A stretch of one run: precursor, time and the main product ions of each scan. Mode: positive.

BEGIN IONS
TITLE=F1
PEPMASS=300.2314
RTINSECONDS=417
145.0521 1
158.0578 1
159.0672 47
160.0751 5
168.0802 3
172.0754 30
184.0749 26
186.0887 8
198.0901 2
212.1086 1
214.1223 2
228.1385 1
298.2155 20
300.2316 100
END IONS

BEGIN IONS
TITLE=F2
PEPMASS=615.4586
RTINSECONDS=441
319.2238 100
320.2274 22
335.1850 3
540.0066 2
END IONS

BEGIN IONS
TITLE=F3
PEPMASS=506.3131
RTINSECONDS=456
82.9425 6
150.0226 6
210.0762 28
211.0854 20
236.0944 26
250.1102 12
277.2148 15
295.2242 11
307.1855 14
450.2426 15
487.3547 6
491.2870 8
504.3908 13
506.3122 100
END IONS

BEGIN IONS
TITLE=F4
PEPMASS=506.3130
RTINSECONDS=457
64.9760 5
182.0904 5
187.1071 5
210.0776 48
236.0971 12
250.1068 9
278.2232 6
295.2267 10
333.1765 6
379.1050 7
392.3153 5
449.2449 16
492.2882 6
506.3127 100
END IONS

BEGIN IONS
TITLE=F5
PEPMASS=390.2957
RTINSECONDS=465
98.9838 5
120.0430 4
133.9695 5
149.0223 13
184.9769 4
214.0254 4
222.0166 4
255.0828 5
262.0819 5
270.2487 5
293.1809 4
331.2258 5
346.2798 5
390.2973 100
END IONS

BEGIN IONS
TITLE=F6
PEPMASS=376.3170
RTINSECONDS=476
80.9484 9
97.9910 11
147.1156 9
184.0749 14
193.9754 8
214.1684 7
243.0836 8
253.0778 8
264.2668 13
295.1605 8
297.2029 8
321.2399 14
343.2238 9
376.3187 100
END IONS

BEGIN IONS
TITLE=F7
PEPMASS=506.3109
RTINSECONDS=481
70.0732 7
106.0681 7
182.1551 7
209.1130 13
211.0835 41
212.0948 22
236.0967 24
251.1132 14
277.2115 13
295.1449 11
319.1966 9
449.2397 27
492.2898 12
506.3127 100
END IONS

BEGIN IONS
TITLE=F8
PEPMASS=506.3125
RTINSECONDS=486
184.0702 9
197.0714 8
211.0844 40
212.0918 24
236.0932 28
250.1100 8
295.2154 10
324.3200 9
325.3359 7
391.2578 8
423.7001 7
449.2407 19
491.2891 16
506.3108 100
END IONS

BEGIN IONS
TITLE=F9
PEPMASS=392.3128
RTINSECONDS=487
81.0695 7
109.1019 10
121.1028 6
149.0928 10
164.1035 8
179.1308 11
198.2236 7
205.0343 7
209.1671 9
236.1609 11
262.1767 100
276.1942 14
295.1911 10
348.2525 9
END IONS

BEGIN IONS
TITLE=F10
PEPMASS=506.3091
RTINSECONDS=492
80.9455 6
129.0975 5
142.1201 6
198.0733 5
210.0768 29
236.0923 9
250.1114 10
252.2743 7
264.2752 7
279.1562 7
295.2260 13
449.2452 21
491.2939 10
506.3127 100
END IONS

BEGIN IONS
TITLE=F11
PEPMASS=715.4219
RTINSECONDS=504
95.0840 7
135.1166 8
149.0639 6
184.0729 49
282.2781 9
302.1792 6
313.2685 9
337.2769 9
369.2072 89
391.1872 16
393.1902 9
513.2564 6
575.5072 20
577.5188 100
END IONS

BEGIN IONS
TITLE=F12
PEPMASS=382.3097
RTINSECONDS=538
69.0686 1
98.9830 3
128.1138 2
136.9118 2
159.0683 10
172.0751 7
184.0704 5
186.0890 5
228.1377 2
256.1719 2
264.2726 2
284.2048 3
380.2886 2
382.3104 100
END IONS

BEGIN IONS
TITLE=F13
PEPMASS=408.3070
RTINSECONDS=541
81.0179 21
94.0258 17
164.1027 13
178.1198 16
185.0429 20
192.1345 14
219.0026 27
250.1753 39
261.0717 16
266.1724 17
323.2180 14
328.0133 64
330.0129 28
405.0534 100
END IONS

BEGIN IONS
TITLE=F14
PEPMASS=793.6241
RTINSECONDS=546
146.9809 14
164.1023 13
178.1206 10
184.0732 38
206.1504 14
221.1736 68
222.1804 11
248.1622 8
250.1771 100
266.1724 32
362.3026 19
406.2930 11
408.3073 15
790.5995 8
END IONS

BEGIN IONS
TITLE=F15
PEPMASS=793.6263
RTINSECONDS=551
81.0174 13
94.0252 6
150.0884 10
164.1031 9
178.1199 10
192.1363 6
206.1512 16
221.1745 99
222.1792 16
250.1774 100
251.1809 15
266.1717 29
362.3032 11
408.3065 7
END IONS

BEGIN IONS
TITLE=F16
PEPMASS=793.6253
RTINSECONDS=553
81.0170 12
94.0247 10
164.1024 13
178.1212 10
184.0725 30
192.1345 10
206.1516 20
220.1659 15
221.1750 100
248.1626 13
250.1775 97
251.1799 20
266.1718 22
362.3008 14
END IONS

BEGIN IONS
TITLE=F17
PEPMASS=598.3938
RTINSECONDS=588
89.0584 4
133.0861 8
144.0767 4
166.0875 5
177.1104 8
188.1016 5
439.2578 2
461.2629 2
587.4095 3
594.6056 2
596.2947 15
596.4171 7
596.5993 3
598.3981 100
END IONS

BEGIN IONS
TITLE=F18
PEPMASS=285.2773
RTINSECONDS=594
73.0656 4
104.0482 5
132.0426 6
134.0580 5
146.0599 19
160.0369 5
174.0522 25
175.0624 100
176.0686 13
186.0542 47
188.0694 31
200.0716 8
202.0853 8
213.0734 3
END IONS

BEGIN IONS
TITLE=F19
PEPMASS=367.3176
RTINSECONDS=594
60.0774 11
95.0827 12
107.0562 13
125.1287 11
165.0509 11
185.0378 72
218.0190 15
241.2172 10
262.0810 16
268.2635 21
294.0520 84
324.3234 36
348.2012 10
367.3185 100
END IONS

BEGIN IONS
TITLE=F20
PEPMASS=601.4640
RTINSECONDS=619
177.1111 2
178.9989 2
211.0882 5
212.0936 3
221.1714 2
260.1642 5
303.3177 2
320.2968 3
565.3445 3
598.3907 8
598.9022 4
599.3987 5
599.5347 3
601.4653 100
END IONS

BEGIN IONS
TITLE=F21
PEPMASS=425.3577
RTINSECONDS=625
60.0408 3
98.1041 4
120.0809 3
139.0774 5
155.0603 4
170.1532 4
211.0880 4
245.2214 4
282.2825 4
311.2910 10
324.3273 5
422.2365 5
423.3252 10
425.3607 100
END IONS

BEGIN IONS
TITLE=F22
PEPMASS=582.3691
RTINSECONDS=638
282.2785 3
301.2124 10
327.0777 12
397.1555 21
467.2352 39
468.2384 12
537.3127 100
538.3158 37
539.3201 7
578.6610 2
END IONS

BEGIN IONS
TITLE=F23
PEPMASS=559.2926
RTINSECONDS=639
123.9403 2
264.2640 5
282.2780 11
301.2124 18
302.2189 5
310.3094 9
327.3387 8
402.2317 2
468.2393 3
538.3217 2
541.4730 2
557.1258 2
557.4435 14
559.2947 100
END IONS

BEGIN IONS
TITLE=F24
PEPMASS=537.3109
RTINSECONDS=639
95.0835 6
256.2646 8
264.2686 17
282.2794 100
299.3037 28
311.2934 6
318.7934 15
327.0789 45
363.7869 18
397.1571 41
408.7883 18
453.7846 11
467.2372 44
537.3138 56
END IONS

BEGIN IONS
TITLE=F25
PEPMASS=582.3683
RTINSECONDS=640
281.2911 3
282.2754 11
283.2803 5
301.2133 45
327.0774 14
397.1566 23
467.2337 38
468.2374 15
537.3128 100
538.3157 34
539.3120 9
578.6642 6
579.6580 6
580.5844 3
END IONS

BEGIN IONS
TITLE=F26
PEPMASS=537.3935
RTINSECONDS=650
256.2633 5
273.7980 3
280.2648 5
282.2800 36
283.2795 7
284.2913 5
299.3048 12
311.2932 5
318.7899 8
363.7900 4
379.7843 4
408.7873 7
453.7806 5
537.3955 100
END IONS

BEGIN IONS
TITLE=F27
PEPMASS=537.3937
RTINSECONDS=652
256.2613 7
281.2965 10
282.2798 40
284.2889 8
286.1803 5
299.3050 5
304.1919 4
311.2965 6
318.7926 7
363.7939 5
379.7869 5
408.7921 5
453.7842 7
537.3946 100
END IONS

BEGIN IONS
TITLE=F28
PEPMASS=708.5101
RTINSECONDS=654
223.0628 4
439.2024 15
495.2663 99
537.3961 5
551.3297 100
552.3312 39
592.3708 7
607.3901 94
608.3921 49
609.3987 13
647.4246 6
663.4561 66
705.5023 5
708.5160 5
END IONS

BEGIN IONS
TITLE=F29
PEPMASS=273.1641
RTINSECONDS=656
100.0754 4
112.0835 3
126.1359 3
175.0624 14
212.2379 4
216.9201 4
230.1410 6
237.1103 3
243.1186 3
255.2493 4
258.1519 3
270.1884 10
271.1516 5
273.1665 100
END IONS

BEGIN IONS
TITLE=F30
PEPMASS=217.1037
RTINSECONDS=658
83.0836 15
99.0782 5
101.1098 4
114.1393 6
156.1740 30
159.9697 4
171.1945 4
200.1432 5
215.1265 16
217.1037 100
END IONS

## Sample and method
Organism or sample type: Pseudomonas aeruginosa
MS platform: impact
Study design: Pseudomonas aeruginosa PAO1 was grown statically for 72 h in synthetic cystic fibrosis sputum medium (SCFM1) with or without 0.5% porcine gastric mucin. The study asks how mucin changes secondary metabolite production, including siderophores. Uninoculated medium controls and standard mixes were also run.
Time: 72 h
Strain: PAO1
Medium: SCFM1 with 0.5% porcine gastric mucin
Title: Porcine Gastric Mucin Impacts Pseudomonas aeruginosa Chemotype
